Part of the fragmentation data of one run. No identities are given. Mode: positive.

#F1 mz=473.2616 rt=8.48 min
- S above 50% of base peak: 374.4052 455.2263
- M 10-50%: 195.1657 371.3920 376.3208 380.9207 388.0175 397.2016 413.2175 415.3108 417.3768 428.9445 441.5270 456.2599

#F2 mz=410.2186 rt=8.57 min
- S above 50% of base peak: 309.1186 327.1594 392.2324
- M 10-50%: 254.1161 308.1830 326.2151 336.1914 350.2776 352.3725 378.3557 391.3784 393.2223
- W below 10%: 328.3506 337.3327

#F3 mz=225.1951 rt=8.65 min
- S above 50% of base peak: 207.0898
- M 10-50%: 100.1281 123.0829 151.0048 167.0533 169.0451 189.1295 197.1022
- W below 10%: 105.0049 137.0619 165.0775 179.1556 183.1854 209.0529

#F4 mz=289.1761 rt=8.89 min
- S above 50% of base peak: 271.1803
- M 10-50%: 88.0464 106.0254 148.9836 227.2024 229.2001 243.2353 247.1500
- W below 10%: 107.1208 167.1286 231.1610 233.1451 245.2057 261.2339

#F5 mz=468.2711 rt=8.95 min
- S above 50% of base peak: 410.3752 450.3086 451.4277
- M 10-50%: 171.0635 321.1791 365.2951 379.3756 384.3519 394.3776 409.3619 424.1552 427.2273 433.4358 459.3073

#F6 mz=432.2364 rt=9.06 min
- S above 50% of base peak: 415.3468
- M 10-50%: 320.9869 322.9077 414.3797
- W below 10%: 257.1240 290.3582 319.0152 320.1790 372.2814 374.3852 387.4250 397.3288 413.4167 416.3545

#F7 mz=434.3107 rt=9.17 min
- S above 50% of base peak: 376.2527 416.3201
- M 10-50%: 322.9216 334.9246 350.3439 374.2264 375.4179 415.4267 417.2592
- W below 10%: 324.9555 332.2268 333.2635 399.2387 425.1359

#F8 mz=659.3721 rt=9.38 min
- S above 50% of base peak: 547.5363 641.4360
- M 10-50%: 324.3505 368.2166 398.3626 449.2435 520.5274 543.3845 561.4884 574.8673 599.3342 601.2915 616.6052 642.4056

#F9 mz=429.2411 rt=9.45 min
- S above 50% of base peak: 412.2171
- M 10-50%: 98.9838 341.0172 359.0264
- W below 10%: 149.0450 208.9527

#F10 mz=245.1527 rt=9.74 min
- S above 50% of base peak: 189.1238 203.0633 217.0737 227.0579
- M 10-50%: 123.0613 135.1148 149.0034 163.1172 171.0099 175.0779 187.0738 199.2022 201.1409 228.1009

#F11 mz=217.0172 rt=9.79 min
- S above 50% of base peak: 154.9846 156.9937 173.0382 199.0675
- M 10-50%: 115.0332 133.0643 158.1622 161.0449 175.1149 176.0089 189.1536 200.0285
- W below 10%: 135.1668 198.1942

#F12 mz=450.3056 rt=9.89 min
- S above 50% of base peak: 392.2760
- M 10-50%: 405.3077 432.2164 433.2666
- W below 10%: 319.1485 364.9960 376.3355 377.3384 390.0876 391.3061 407.0665

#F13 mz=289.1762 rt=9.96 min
- S above 50% of base peak: 271.1768
- M 10-50%: 88.0995 106.0075 148.9785 167.0562 227.1453 229.2249 243.1947 261.1473
- W below 10%: 107.0542 228.1824 233.2289 247.1602 253.2137

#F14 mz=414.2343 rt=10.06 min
- S above 50% of base peak: 396.3247
- M 10-50%: 301.2658 325.2520 329.0561 354.2050 356.1857 357.2007 397.2453
- W below 10%: 355.2514 358.2152 379.0882 395.3055 405.3826 406.3489

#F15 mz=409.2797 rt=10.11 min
- S above 50% of base peak: 139.9961 391.2428
- M 10-50%: 349.2016 351.1845 374.4147 390.3299 392.3489
- W below 10%: 279.1860 293.1051 321.3329 325.0089 331.3080 363.1111 377.2582

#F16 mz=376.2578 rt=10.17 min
- S above 50% of base peak: 293.1845 358.2601
- M 10-50%: 209.0814 291.1616 292.2255 294.2829 302.1942 359.2083
- W below 10%: 274.2435 275.1790 303.2881 306.2530 318.3054 331.3146

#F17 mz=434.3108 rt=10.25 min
- S above 50% of base peak: 350.2897 376.1824 416.3336 417.2735
- M 10-50%: 320.9395 322.1839 323.0443 332.2582 333.3050 374.1803 389.3336 392.3495 402.2983 425.4838

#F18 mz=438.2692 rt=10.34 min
- S above 50% of base peak: 421.2674
- M 10-50%: 393.2978 420.2579
- W below 10%: 392.2610

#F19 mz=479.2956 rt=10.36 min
- S above 50% of base peak: 392.2939
- M 10-50%: 402.3418 419.4951 421.3689 434.2968 461.4230 462.2832
- W below 10%: 339.3551 378.3468 393.9778 395.1539 433.2269 435.2986 443.2239

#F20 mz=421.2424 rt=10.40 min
- S above 50% of base peak: 319.1796
- M 10-50%: 337.1985 376.2863
- W below 10%: 320.2068 375.2635 403.2466

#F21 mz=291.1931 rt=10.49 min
- S above 50% of base peak: 273.1181
- M 10-50%: 149.0894 168.9921 190.0813 207.1103 235.1898 245.1805
- W below 10%: 122.9967 151.1011 217.1058 234.1292 249.2811 255.2236 274.1210

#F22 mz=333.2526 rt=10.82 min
- S above 50% of base peak: 315.1774
- M 10-50%: 221.1081 250.1537 259.1439 277.2162 291.1815
- W below 10%: 148.9932 183.1506 195.2108 211.1746 275.2179 287.2921 297.3098 316.2842

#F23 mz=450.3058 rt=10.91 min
- S above 50% of base peak: 308.1970 392.2536
- M 10-50%: 128.9521 374.2441
- W below 10%: 92.0008 107.9611 115.0034 193.8138 280.8137 313.6676 340.0357 392.4245

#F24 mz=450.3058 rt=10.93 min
- S above 50% of base peak: 392.2934
- M 10-50%: 432.3627
- W below 10%: 390.2671 433.2729

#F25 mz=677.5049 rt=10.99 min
- S above 50% of base peak: 538.4511 565.4721
- M 10-50%: 474.4793 572.5652 630.5615 643.6439 645.6439
- W below 10%: 139.9927 362.3840 426.3093 473.6819 539.4767 556.5457 564.5438

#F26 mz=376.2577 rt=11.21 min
- S above 50% of base peak: 293.1852 302.1982 358.2039
- M 10-50%: 209.0904 291.3174 292.1592 294.1804 306.2161 359.2333
- W below 10%: 274.2131 275.2302 303.2887 318.3962 319.2444

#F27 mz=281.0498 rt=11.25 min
- S above 50% of base peak: 263.1537
- M 10-50%: 245.1751 264.1501
- W below 10%: 123.0129 151.0882 165.0255 189.1597 193.1773 207.1275 221.1271 223.2061 235.1738 246.2475 262.3146

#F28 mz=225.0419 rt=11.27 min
- S above 50% of base peak: 207.2043 209.0189
- M 10-50%: 105.0560 123.0635 151.1159 165.0990 179.2103 211.1004
- W below 10%: 109.1141 113.1311 149.1140 167.2031 189.1575 208.1469

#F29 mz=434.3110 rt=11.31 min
- S above 50% of base peak: 321.1279 376.2647 416.4047 417.3748 425.4571
- M 10-50%: 306.3242 322.9791 333.2025 334.3557 348.9888 350.1211 371.2502 374.2702 415.7312

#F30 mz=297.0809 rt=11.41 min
- S above 50% of base peak: 279.2058
- M 10-50%: 140.0830 233.1536 251.1690 281.0563
- W below 10%: 223.1663 237.1489 261.1634 280.1848

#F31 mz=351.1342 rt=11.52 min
- S above 50% of base peak: 351.1341
- W below 10%: 109.1008 123.0800 123.1161 128.9529 138.1270 149.0597 149.0936 195.1385 229.1219 268.8925 319.1108 333.2430 333.2767

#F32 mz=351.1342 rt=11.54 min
- S above 50% of base peak: 333.2645
- M 10-50%: 229.0577 291.2060 293.2983
- W below 10%: 149.0641 179.0962 195.0900 249.1040 268.9433 277.1233 295.1295 305.2754 309.2690 323.2892

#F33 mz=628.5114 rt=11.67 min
- S above 50% of base peak: 516.4184
- M 10-50%: 489.4085 517.4296
- W below 10%: 139.9821 474.5032 490.5064 515.4824 611.5269

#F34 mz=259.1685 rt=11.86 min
- S above 50% of base peak: 148.9637 241.1926
- M 10-50%: 135.1604 137.0240 175.0879 189.2236 199.0890 201.1528 203.1427 215.1426 217.1428 231.2317
- W below 10%: 121.0105 185.1470

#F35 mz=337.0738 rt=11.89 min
- S above 50% of base peak: 319.1904
- M 10-50%: 149.0400 259.1841 277.2690 301.3036 309.1971
- W below 10%: 123.0040 215.0963 221.1379 230.8476 249.2311 263.1744 279.2910 295.0302

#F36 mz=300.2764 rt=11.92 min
- S above 50% of base peak: 140.1433 300.2734
- M 10-50%: 263.7328 264.2343
- W below 10%: 141.1463 177.0906 178.0945 291.7646

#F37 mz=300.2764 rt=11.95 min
- S above 50% of base peak: 140.0869 263.7609
- M 10-50%: 226.2325 282.2532 283.1797 291.9939
- W below 10%: 141.0954 177.1244 199.0865 200.0743 240.1166 241.0797 244.2146 284.1860

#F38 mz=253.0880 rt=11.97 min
- S above 50% of base peak: 235.1867
- M 10-50%: 193.0120 195.0929 197.1507 211.0679 217.2416
- W below 10%: 111.1297 134.9999 151.0447 168.9586 196.1704 207.1548 221.2492 236.2528

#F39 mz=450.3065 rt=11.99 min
- S above 50% of base peak: 392.2876 432.4311
- M 10-50%: 348.1602 365.0912 366.1972 391.3669 406.3619 407.1673
- W below 10%: 337.2625 362.3332 387.1497 390.2830 414.4505 441.1725

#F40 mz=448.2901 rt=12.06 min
- S above 50% of base peak: 390.3029
- M 10-50%: 364.2208 430.3891
- W below 10%: 141.1437 142.1182 289.1305 290.1981 308.1497 346.4006 363.0640 390.9712 392.2489 431.3838 432.1443

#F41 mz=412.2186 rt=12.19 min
- S above 50% of base peak: 355.1496 356.1578 412.2199
- M 10-50%: 313.1521
- W below 10%: 369.2150

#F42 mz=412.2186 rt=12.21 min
- S above 50% of base peak: 356.2202
- M 10-50%: 355.2740 369.2696 395.2975
- W below 10%: 313.2972 357.2998 394.2325

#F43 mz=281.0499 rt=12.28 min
- S above 50% of base peak: 263.2169
- M 10-50%: 245.2303 264.2035
- W below 10%: 123.0816 149.0857 151.0962 167.0578 179.2036 207.0675 221.2350 223.1884 235.2595 246.2513 262.2225

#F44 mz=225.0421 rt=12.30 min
- S above 50% of base peak: 207.1222 209.0163
- M 10-50%: 104.9718 109.0943 123.0611 127.0804 179.1303 208.0707 210.9942
- W below 10%: 111.0755 137.1388 151.0698 165.1424 189.2434

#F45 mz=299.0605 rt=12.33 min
- S above 50% of base peak: 176.9932 199.0122 281.1684 283.0334
- M 10-50%: 135.0551 149.0801 215.1432 225.0866 239.1864 240.9174 243.1105 257.1726 263.1893 271.3035

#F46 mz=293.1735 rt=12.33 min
- S above 50% of base peak: 149.0594 293.1724
- M 10-50%: 109.1009 250.1876
- W below 10%: 121.0287 123.1164 127.1114 128.9533 233.1530 237.1126 249.1850 251.1904 275.1612 275.1992

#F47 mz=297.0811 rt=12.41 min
- S above 50% of base peak: 279.2045
- M 10-50%: 255.0990 280.1645 281.0330
- W below 10%: 113.0016 127.0108 134.9997 140.0593 195.1349 219.1487 233.1765 237.0726 251.1419 261.2713

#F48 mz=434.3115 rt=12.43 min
- S above 50% of base peak: 376.3315 416.3746 417.3951
- M 10-50%: 140.1388 171.1915 185.0961 320.7711 322.9707 349.1497 350.0109 351.3388 374.2036 390.9743 425.6925

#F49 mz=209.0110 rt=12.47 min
- S above 50% of base peak: 191.1173
- M 10-50%: 123.1234 149.1077 163.2108 167.1237 167.9033
- W below 10%: 109.1215 111.1127 125.0831 135.0906 139.0951 153.1581 165.1039 181.2087

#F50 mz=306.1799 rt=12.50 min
- S above 50% of base peak: 222.1808 223.1313 288.2541
- M 10-50%: 123.0460 138.9334 184.1381 248.1649 250.2000 274.1920 289.1941 291.2409
- W below 10%: 135.0259 264.1631 269.9689

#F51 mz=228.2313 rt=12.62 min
- S above 50% of base peak: 210.1623 211.1420
- M 10-50%: 168.0513 169.0934 186.0310 193.2168
- W below 10%: 88.0472 102.1111 126.1270 127.1252 143.1284 170.0903 185.1634 199.0826

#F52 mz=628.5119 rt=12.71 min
- S above 50% of base peak: 516.4647
- M 10-50%: 489.4444 515.4758 517.4971
- W below 10%: 140.0804 377.3624 474.4581 490.4343 527.3760 611.6014

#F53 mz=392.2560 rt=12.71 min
- S above 50% of base peak: 307.1841 308.1863
- M 10-50%: 306.1804 374.2429
- W below 10%: 309.1674 364.2494

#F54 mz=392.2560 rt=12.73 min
- S above 50% of base peak: 374.2528
- M 10-50%: 307.1691 308.1712
- W below 10%: 290.1595 306.1917 309.1294

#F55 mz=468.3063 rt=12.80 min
- S above 50% of base peak: 184.0167 450.3331
- M 10-50%: 451.3662

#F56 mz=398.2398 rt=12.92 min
- S above 50% of base peak: 299.1865 380.2725
- M 10-50%: 199.2274 225.1087 314.3116 335.1443 338.3285 339.2515 340.1952 356.1924 362.3548 366.2330 381.3272
- W below 10%: 269.0306

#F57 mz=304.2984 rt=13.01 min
- S above 50% of base peak: 304.2974
- M 10-50%: 256.3031 258.2617 286.2068 287.1714
- W below 10%: 91.0808 163.0234 182.1965 220.0798 244.9012 246.2115 247.1253 260.1085 262.3265

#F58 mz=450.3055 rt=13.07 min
- S above 50% of base peak: 392.2568
- M 10-50%: 365.2108 390.2102 391.3275 414.4764 432.4878 433.3313
- W below 10%: 366.0506 373.9780 404.3414 405.3094 406.3999 418.1982 431.3819

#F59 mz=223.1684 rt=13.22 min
- S above 50% of base peak: 205.1681
- M 10-50%: 139.0224 163.1425 165.1592 177.1338 195.1428 207.0931
- W below 10%: 101.1229 109.1171 121.0893 125.1269 167.1164 182.0081 204.1460

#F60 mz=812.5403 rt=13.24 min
- S above 50% of base peak: 627.6219
- M 10-50%: 207.9241 605.6629 725.6051
- W below 10%: 714.6498

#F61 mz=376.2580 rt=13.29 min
- S above 50% of base peak: 293.1869 302.2047 358.3046
- M 10-50%: 209.1459 292.3376 359.3263
- W below 10%: 275.1921 294.2453 303.2715 316.2651 317.2680

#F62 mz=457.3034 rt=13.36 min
- S above 50% of base peak: 399.3472
- M 10-50%: 373.2359 397.0433 401.0704 439.3808
- W below 10%: 267.2284 337.2227 341.3664 369.1874 375.1308 398.0811 412.9091 421.0844 440.2690

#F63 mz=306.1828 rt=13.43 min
- S above 50% of base peak: 222.1016 223.1191
- M 10-50%: 288.2986 289.2273
- W below 10%: 139.0241 140.0230 183.0827 184.0627 213.2619 221.1104 250.1884 260.3138 278.2332 287.3149

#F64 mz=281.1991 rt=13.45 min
- S above 50% of base peak: 263.1771
- M 10-50%: 221.1648 245.1600 264.2033
- W below 10%: 109.1158 123.0235 149.1104 179.1648 197.0613 211.1654 223.1607 225.1655 235.2471 246.1998

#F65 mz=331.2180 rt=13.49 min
- S above 50% of base peak: 271.2726 313.1135
- M 10-50%: 149.0344 253.0350 275.0746 285.2004 295.2033 303.2221
- W below 10%: 148.0763 247.0319 255.0103 273.2190 287.1030 314.2257

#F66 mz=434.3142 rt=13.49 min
- S above 50% of base peak: 98.9838 128.9532 171.1375 320.0613
- M 10-50%: 141.0896 146.8204 201.0281 226.0510 242.7297 293.0751 298.0063 344.1208 376.2574 376.4412

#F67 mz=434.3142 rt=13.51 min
- S above 50% of base peak: 416.3132 417.3882
- M 10-50%: 171.1750 321.1022 322.3666 323.0754 325.0497 335.1288 349.0170 374.3037 375.2145 376.3753 393.2013 398.4523

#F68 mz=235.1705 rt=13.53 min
- S above 50% of base peak: 151.0267 164.9953 179.1169 193.0092 217.1104
- M 10-50%: 97.0920 109.0774 123.0529 137.0648 149.1026 161.0172 175.1108 189.1187 207.1718

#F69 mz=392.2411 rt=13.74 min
- S above 50% of base peak: 307.1842 308.1864 392.2444
- M 10-50%: 306.1808
- W below 10%: 374.2434

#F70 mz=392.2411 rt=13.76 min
- S above 50% of base peak: 307.2021 308.1784
- M 10-50%: 306.2369 374.2902
- W below 10%: 224.0897 289.1787 290.1809 309.1534 363.2858

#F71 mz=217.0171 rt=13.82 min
- S above 50% of base peak: 155.0749 157.0328 173.0914 199.0383
- M 10-50%: 111.0288 157.9775 161.0504 175.0637 175.9172 189.1515
- W below 10%: 129.0564 135.0446 147.1645 149.0891

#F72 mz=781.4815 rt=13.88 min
- S above 50% of base peak: 390.2791 763.6791 764.5601
- M 10-50%: 665.6121 683.5479 695.7301 696.3742 721.6193 722.7211 723.4654 750.0649 751.4048 760.0828 775.2208

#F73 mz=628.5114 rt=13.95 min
- S above 50% of base peak: 516.4519
- M 10-50%: 474.4044 517.4087
- W below 10%: 377.2268 489.4772 515.4537 526.3385 543.3689 544.3852 610.5410 611.5003 613.5479

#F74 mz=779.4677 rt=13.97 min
- S above 50% of base peak: 580.7400 695.1376 757.7462 761.4783
- M 10-50%: 403.2177 406.6766 594.6848 613.4135 649.8367 677.4093 694.1473 736.1276 737.2711 762.5206

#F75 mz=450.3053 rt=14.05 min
- S above 50% of base peak: 392.3065
- M 10-50%: 391.2909 432.4031
- W below 10%: 365.2419 369.1198 387.1387 390.3192 407.1702 431.3703 433.4146

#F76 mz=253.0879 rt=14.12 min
- S above 50% of base peak: 235.1751
- M 10-50%: 193.0223 195.0057 211.1143 217.1254 221.1325
- W below 10%: 97.1110 109.1267 123.0923 137.0433 151.1515 165.1434 179.1789 236.1655

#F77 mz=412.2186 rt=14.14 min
- S above 50% of base peak: 355.1499 356.1578 412.2202
- M 10-50%: 313.1523
- W below 10%: 257.0896 369.2145

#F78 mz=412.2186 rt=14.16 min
- S above 50% of base peak: 356.1635
- M 10-50%: 355.1841 369.1991
- W below 10%: 313.1391

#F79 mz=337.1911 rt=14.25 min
- S above 50% of base peak: 319.2608
- M 10-50%: 191.1428 209.1737 277.2513 281.0966 301.2369
- W below 10%: 193.0978 195.1248 205.1572 235.1589 249.0963 279.2489 283.2933 295.2354

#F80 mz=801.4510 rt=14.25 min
- S above 50% of base peak: 412.2197
- M 10-50%: 355.1491 356.1578
- W below 10%: 313.1525

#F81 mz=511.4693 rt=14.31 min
- S above 50% of base peak: 311.2845 493.4341 494.2623 503.1755
- M 10-50%: 329.2605 371.1296 451.2365 452.2529 453.2510 454.1086 467.0538 475.3162 492.7502 495.3524

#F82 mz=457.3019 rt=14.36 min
- S above 50% of base peak: 399.2943
- M 10-50%: 439.2294 448.4858
- W below 10%: 146.9812 311.3199 325.3665 383.3140 397.1744 440.2433

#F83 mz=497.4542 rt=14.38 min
- S above 50% of base peak: 479.4057
- M 10-50%: 184.0026 185.0833 186.0771 297.1758 311.2938 413.0880 423.3451 435.4353 437.2599 439.2769 441.3779 480.3927
- W below 10%: 365.3319

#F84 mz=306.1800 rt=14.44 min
- S above 50% of base peak: 222.1168 223.0876
- M 10-50%: 183.0115 184.0618 288.2773
- W below 10%: 139.0886 224.1151 250.1341 278.3263 289.2282

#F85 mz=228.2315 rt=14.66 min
- S above 50% of base peak: 210.2502 211.1834
- M 10-50%: 60.0131 112.1006 128.0599 158.0750 168.1386 170.0927 175.0500 182.2072 186.0826 193.1920
- W below 10%: 113.9797 184.2116

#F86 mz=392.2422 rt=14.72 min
- S above 50% of base peak: 307.1841 308.1866 392.2440
- M 10-50%: 306.1805

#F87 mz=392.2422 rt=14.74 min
- S above 50% of base peak: 307.1720 308.1330
- M 10-50%: 306.1981 374.2345
- W below 10%: 224.0740 289.1837 290.1549 309.1167 363.2527

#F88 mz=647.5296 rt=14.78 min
- S above 50% of base peak: 508.4155 535.4153
- M 10-50%: 526.4640 600.5800 629.5023
- W below 10%: 140.0952 396.2302 460.5200 509.4152 534.5612 536.4429 601.5299 630.5380

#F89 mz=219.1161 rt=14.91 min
- S above 50% of base peak: 91.1066 141.0670 149.1044 163.1680 178.0618 201.2296
- M 10-50%: 121.1190 135.0797 137.1556 159.0565 160.0628 173.1286 177.1468
- W below 10%: 97.0610

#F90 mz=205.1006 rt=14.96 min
- S above 50% of base peak: 121.0813 135.1044 163.0708 163.9602 177.0749 187.1577
- M 10-50%: 80.9966 109.0940 122.9989 146.9061 148.1960 161.0657 161.9975 188.0650

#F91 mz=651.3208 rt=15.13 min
- S above 50% of base peak: 591.3753 633.4346
- M 10-50%: 378.4320 447.5121 538.4423 539.4268 566.2314 567.2014 576.0375 590.6309 593.3660 632.7303 634.2755 642.4702

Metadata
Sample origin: Homo sapiens
Acquired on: LTQ Orbitrap Velos
Preparation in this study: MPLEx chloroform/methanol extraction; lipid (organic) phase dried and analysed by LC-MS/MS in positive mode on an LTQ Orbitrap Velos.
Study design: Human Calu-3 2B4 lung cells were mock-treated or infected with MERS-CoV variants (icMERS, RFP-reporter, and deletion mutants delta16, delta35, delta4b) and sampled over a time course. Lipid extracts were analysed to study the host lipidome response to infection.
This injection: material: Calu-3 2B4 cells; time: 0 hours; treatment: MERS-CoV expressing RFP infection; method: lipidomics, positive mode
Study: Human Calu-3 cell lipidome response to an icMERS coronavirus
